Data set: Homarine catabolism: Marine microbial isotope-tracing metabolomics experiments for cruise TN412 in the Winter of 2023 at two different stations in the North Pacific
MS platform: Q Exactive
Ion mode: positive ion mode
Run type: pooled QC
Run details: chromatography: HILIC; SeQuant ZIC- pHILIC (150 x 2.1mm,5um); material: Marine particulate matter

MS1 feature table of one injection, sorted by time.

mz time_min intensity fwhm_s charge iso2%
170.970 8.65 5.9e4 21 - -
270.148 8.65 3.2e4 32 - -
172.110 8.65 2.9e4 33 - -
450.249 8.65 2.6e4 9 - -
188.071 8.66 7.2e4 16 - -
189.074 8.66 2.5e4 19 - -
266.007 8.66 2.5e4 19 - -
187.144 8.68 2.7e4 6 - -
122.097 8.69 3.0e4 16 - -
355.368 8.69 3.0e4 40 - -
98.985 8.69 3.0e4 70 - -
90.092 8.71 1.4e5 43 - -
176.128 8.71 9.4e4 14 - -
171.138 8.71 3.4e4 21 - -
82.053 8.71 3.1e4 15 - -
186.113 8.72 2.0e5 14 1 -
257.153 8.72 4.3e4 19 - -
252.928 8.72 2.6e4 16 - -
89.108 8.74 6.5e4 47 - -
399.109 8.74 5.2e4 32 - -
128.082 8.74 3.2e4 12 - -
253.999 8.74 2.7e4 12 - -
131.118 8.74 2.7e4 31 - -
80.949 8.74 2.5e4 9 - -
238.111 8.74 2.4e4 8 - -
127.050 8.75 3.2e4 15 - -
150.027 8.75 3.2e4 60 - -
105.045 8.75 3.2e4 8 - -
186.944 8.75 3.1e4 13 - -
226.074 8.75 3.0e4 14 - -
126.053 8.75 2.7e4 17 - -
159.076 8.75 2.5e4 6 - -
239.149 8.75 2.4e4 15 - -
424.024 8.77 4.0e4 31 - -
215.077 8.77 2.7e4 46 - -
149.060 8.77 2.5e4 37 - -
172.116 8.80 2.0e5 227 - -
96.081 8.80 8.8e4 108 - -
245.096 8.80 3.5e4 38 - -
315.301 8.80 3.2e4 44 - -
187.108 8.80 3.2e4 32 - -
244.093 8.82 7.4e4 13 - -
201.196 8.82 4.2e4 33 - -
129.957 8.82 3.2e4 48 - -
182.067 8.83 1.7e5 12 - -
112.051 8.83 1.6e5 13 - -
226.031 8.83 2.9e4 11 - -
357.099 8.83 2.9e4 33 - -
212.033 8.85 1.7e5 124 - -
250.051 8.85 1.2e5 74 - -
185.092 8.85 8.2e4 14 - -
230.917 8.85 3.3e4 51 - -
208.118 8.85 3.0e4 13 - -
351.032 8.85 3.0e4 5 - -
310.311 8.85 2.8e4 12 - -
445.165 8.86 7.6e4 44 - -
266.075 8.86 7.5e4 12 - -
191.111 8.86 5.3e4 45 - -
319.055 8.86 3.3e4 31 - -
129.066 8.86 2.7e4 10 - -
143.082 8.88 2.0e5 13 - -
356.191 8.88 6.3e4 7 - -
213.123 8.88 3.6e4 13 - -
91.042 8.88 3.3e4 105 - -
69.045 8.88 3.1e4 5 - -
60.057 8.88 2.9e4 15 - -
63.064 8.88 2.8e4 29 - -
402.883 8.88 2.7e4 14 - -
158.081 8.89 1.6e5 22 1 -
209.084 8.89 1.6e5 13 - -
163.098 8.91 1.2e5 17 - -
112.062 8.91 5.1e4 21 - -
60.058 8.91 3.2e4 29 - -
159.031 8.91 2.9e4 34 - -
123.117 8.91 2.6e4 21 - -
84.081 8.91 2.4e4 11 - -
181.122 8.92 1.9e5 19 - -
180.125 8.92 1.3e5 17 - -
176.111 8.92 3.2e4 19 - -
178.118 8.92 2.9e4 14 - -
151.097 8.92 2.8e4 44 - -
340.348 8.92 2.8e4 6 - -
121.032 8.94 5.9e4 4 - -
506.040 8.94 2.6e4 10 - -
168.066 8.94 2.6e4 6 - -
142.123 8.94 2.5e4 9 - -
176.105 8.96 9.7e4 18 - -
174.113 8.96 5.5e4 15 - -
163.110 8.96 4.5e4 15 - -
221.084 8.96 4.3e4 14 - -
101.108 8.96 3.8e4 119 - -
179.121 8.96 3.3e4 10 - -
179.115 8.96 3.2e4 12 - -
187.144 8.96 2.5e4 13 - -
199.181 8.97 4.1e4 22 - -
112.421 8.97 3.3e4 22 - -
109.076 8.99 3.7e4 16 - -
176.033 8.99 2.9e4 13 - -
184.995 8.99 2.9e4 12 - -
96.056 8.99 2.5e4 16 - -
355.368 8.99 2.5e4 9 - -
180.118 9.00 3.9e4 18 - -
164.136 9.00 3.6e4 108 - -
108.081 9.00 2.7e4 26 - -
77.039 9.00 2.7e4 32 - -
197.115 9.02 9.3e4 11 - -
135.030 9.02 8.8e4 10 - -
105.045 9.02 3.6e4 7 - -
198.113 9.02 2.6e4 17 - -
285.145 9.04 2.3e5 15 1 -
325.088 9.04 2.0e5 9 - -
139.050 9.04 1.4e5 5 - -
196.021 9.04 1.2e5 12 - -
113.000 9.04 4.6e4 19 - -
144.102 9.04 2.9e4 21 - -
400.916 9.04 2.7e4 54 - -
60.045 9.05 8.6e4 32 - -
190.013 9.07 2.3e5 13 - -
175.036 9.07 1.6e5 14 1 -
218.003 9.07 7.2e4 11 - -
237.146 9.07 7.0e4 9 - -
110.035 9.07 3.5e4 11 - -
124.087 9.08 2.2e5 25 - -
168.069 9.08 2.0e5 11 - -
215.065 9.08 8.5e4 9 - -
385.126 9.08 5.2e4 4 - -
255.120 9.08 4.3e4 12 - -
80.050 9.10 9.1e4 55 - -
112.087 9.10 7.8e4 15 - -
206.139 9.10 4.5e4 17 - -
110.072 9.10 3.8e4 46 - -
226.180 9.10 3.6e4 73 - -
215.077 9.10 2.7e4 5 - -
186.944 9.10 2.4e4 14 - -
351.032 9.11 3.6e4 9 - -
317.997 9.11 3.1e4 36 - -
105.045 9.11 2.9e4 5 - -
187.144 9.11 2.7e4 9 - -
122.081 9.13 3.5e4 10 - -
148.035 9.13 2.5e4 21 - -
139.988 9.13 2.4e4 22 - -
216.095 9.14 2.9e4 19 - -
172.097 9.14 2.5e4 28 - -
173.092 9.16 1.5e5 15 - -
122.097 9.16 3.2e4 9 - -
329.280 9.16 3.1e4 59 - -
253.999 9.16 2.7e4 7 - -
190.051 9.17 4.7e4 13 - -
268.893 9.17 3.3e4 22 - -
151.097 9.17 3.1e4 25 - -
122.032 9.19 5.3e4 9 - -
189.123 9.19 4.4e4 22 - -
82.053 9.19 2.4e4 20 - -
213.124 9.19 2.4e4 17 - -
188.054 9.21 1.4e5 15 - -
97.992 9.21 1.2e5 70 - -
162.929 9.21 4.6e4 10 - -
357.990 9.21 2.6e4 72 - -
167.107 9.21 2.6e4 5 - -
188.027 9.22 4.9e4 36 - -
168.102 9.22 3.0e4 30 - -
226.053 9.22 2.9e4 27 - -
66.035 9.22 2.5e4 11 - -
129.102 9.24 5.6e4 15 - -
167.070 9.24 4.1e4 14 - -
87.056 9.24 2.8e4 52 - -
186.074 9.25 5.6e4 10 - -
128.082 9.25 2.8e4 29 - -
99.092 9.25 2.6e4 29 - -
202.922 9.27 5.5e4 54 - -
272.134 9.27 4.8e4 9 - -
299.071 9.28 3.8e4 11 - -
171.138 9.28 3.1e4 25 - -
267.120 9.28 2.5e4 19 - -
122.097 9.28 2.5e4 17 - -
488.177 9.30 1.1e5 10 1 -
144.928 9.30 1.1e5 48 - -
166.975 9.30 1.0e5 110 - -
236.073 9.30 8.9e4 116 - -
252.025 9.30 8.6e4 61 - -
213.094 9.30 6.0e4 74 - -
141.114 9.31 3.5e4 77 - -
227.086 9.31 3.5e4 12 - -
293.063 9.31 3.4e4 8 - -
224.128 9.31 3.0e4 5 - -
250.093 9.31 2.7e4 10 - -
154.086 9.31 2.6e4 12 - -
215.077 9.31 2.6e4 6 - -
405.200 9.31 2.4e4 13 - -
340.882 9.33 2.0e5 4 - -
87.092 9.33 1.4e5 15 - -
380.875 9.33 1.2e5 4 - -
111.092 9.33 1.1e5 4 - -
296.918 9.33 1.1e5 9 - -
318.900 9.33 1.0e5 4 - -
117.066 9.33 7.9e4 6 - -
526.884 9.33 7.4e4 5 - -
117.103 9.33 5.8e4 4 - -
101.071 9.33 5.8e4 4 - -
402.883 9.33 5.7e4 6 - -
